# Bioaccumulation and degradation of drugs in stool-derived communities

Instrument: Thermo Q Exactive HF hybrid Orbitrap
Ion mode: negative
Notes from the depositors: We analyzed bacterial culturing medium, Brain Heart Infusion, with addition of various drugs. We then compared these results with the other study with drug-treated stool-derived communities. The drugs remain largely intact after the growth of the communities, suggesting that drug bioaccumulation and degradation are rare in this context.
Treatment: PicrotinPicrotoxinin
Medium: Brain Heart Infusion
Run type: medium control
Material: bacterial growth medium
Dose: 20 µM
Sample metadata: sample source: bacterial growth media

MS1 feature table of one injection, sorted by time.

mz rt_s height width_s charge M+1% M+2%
100.933 20 1.2e6 5 - - -
187.941 20 1.1e6 3 - - -
299.919 20 1.0e6 1 1 12 -
173.926 20 9.5e5 3 - - -
144.923 20 8.7e5 5 - - -
232.931 20 5.3e5 2 1 17 -
362.876 20 4.6e5 3 1 27 -
265.851 20 3.5e5 1 - - -
148.043 20 3.3e5 4 - - -
117.928 20 3.0e5 1 - - -
221.903 20 3.0e5 1 - - -
163.897 20 3.0e5 1 - - -
129.936 20 2.7e5 3 - - -
229.937 20 2.5e5 1 - - -
150.941 20 2.3e5 1 - - -
207.931 20 2.2e5 2 - - -
218.929 20 2.1e5 1 - - -
116.920 20 1.9e5 3 - - -
140.912 20 1.7e5 1 - - -
233.930 20 1.5e5 3 - - -
170.870 20 1.5e5 3 - - -
119.907 20 1.4e5 1 - - -
101.933 20 1.4e5 4 - - -
165.074 20 1.3e5 4 - - -
257.035 21 1.1e6 2 - - -
231.033 21 3.2e5 2 - - -
240.911 21 2.6e5 3 - - -
282.959 21 2.2e5 3 - - -
277.021 21 1.4e5 2 - - -
197.963 21 1.4e5 3 - - -
228.070 21 1.3e5 4 - - -
217.017 21 1.5e6 2 1 9 -
258.916 21 4.0e5 4 - - -
180.899 21 3.0e5 3 - - -
135.970 21 2.7e5 3 - - -
140.985 21 1.5e5 4 - - -
180.973 21 1.5e5 4 - - -
259.030 21 1.5e5 2 - - -
326.904 21 1.3e5 4 - - -
203.002 22 5.3e5 2 - - -
220.147 22 3.1e5 2 - - -
194.988 22 1.4e5 4 - - -
215.033 22 1.3e5 3 - - -
201.022 22 1.2e5 3 - - -
233.154 23 4.4e5 2 1 17 -
180.030 23 3.5e5 2 - - -
567.392 23 3.1e5 2 - - -
61.987 23 1.1e6 4 - - -
365.216 23 5.7e5 2 - - -
239.129 23 5.2e5 2 - - -
130.992 23 1.8e5 3 - - -
92.995 23 1.7e5 3 - - -
305.023 23 1.7e5 3 - - -
323.014 23 1.6e5 3 - - -
116.035 23 1.4e5 4 - - -
369.036 23 1.3e5 2 - - -
333.018 23 1.3e5 3 - - -
355.020 23 1.2e5 3 - - -
547.017 24 6.6e5 2 - - -
179.056 24 3.8e5 12 - - -
265.148 24 3.4e5 3 - - -
119.034 24 3.1e5 3 - - -
226.995 24 1.5e5 3 - - -
325.184 24 1.2e5 2 - - -
403.306 24 1.0e6 2 - - -
159.117 24 8.2e5 2 - - -
84.524 24 6.4e5 2 - - -
84.525 24 6.1e5 2 - - -
377.046 24 4.5e5 1 - - -
196.007 24 3.3e5 1 - - -
131.045 24 3.0e5 2 - - -
498.230 24 2.0e5 2 - - -
375.275 25 1.4e6 2 - - -
247.098 25 1.3e6 2 - - -
110.032 25 1.2e6 2 - - -
256.134 25 7.9e5 1 - - -
387.115 25 5.4e5 7 - - -
109.008 25 3.4e5 2 - - -
132.029 25 2.8e5 9 - - -
111.044 25 1.5e6 2 - - -
207.066 25 1.3e6 1 - - -
77.526 25 1.3e6 1 - - -
88.775 25 1.3e6 2 - - -
405.100 25 1.1e6 2 1 27 -
180.102 25 1.0e6 4 - - -
377.085 25 9.3e5 2 - - -
77.525 25 8.8e5 2 - - -
109.026 25 8.5e5 2 - - -
281.103 25 6.4e5 2 - - -
123.044 25 5.5e5 2 - - -
255.026 25 4.1e5 3 - - -
367.232 25 4.1e5 2 - - -
293.177 25 2.7e5 4 - - -
192.928 25 2.7e5 5 - - -
257.006 25 1.7e5 3 - - -
68.995 25 1.6e6 5 - - -
166.050 25 1.4e6 2 - - -
455.098 25 1.3e6 2 - - -
150.055 25 1.3e6 4 - - -
437.107 25 9.1e5 2 - - -
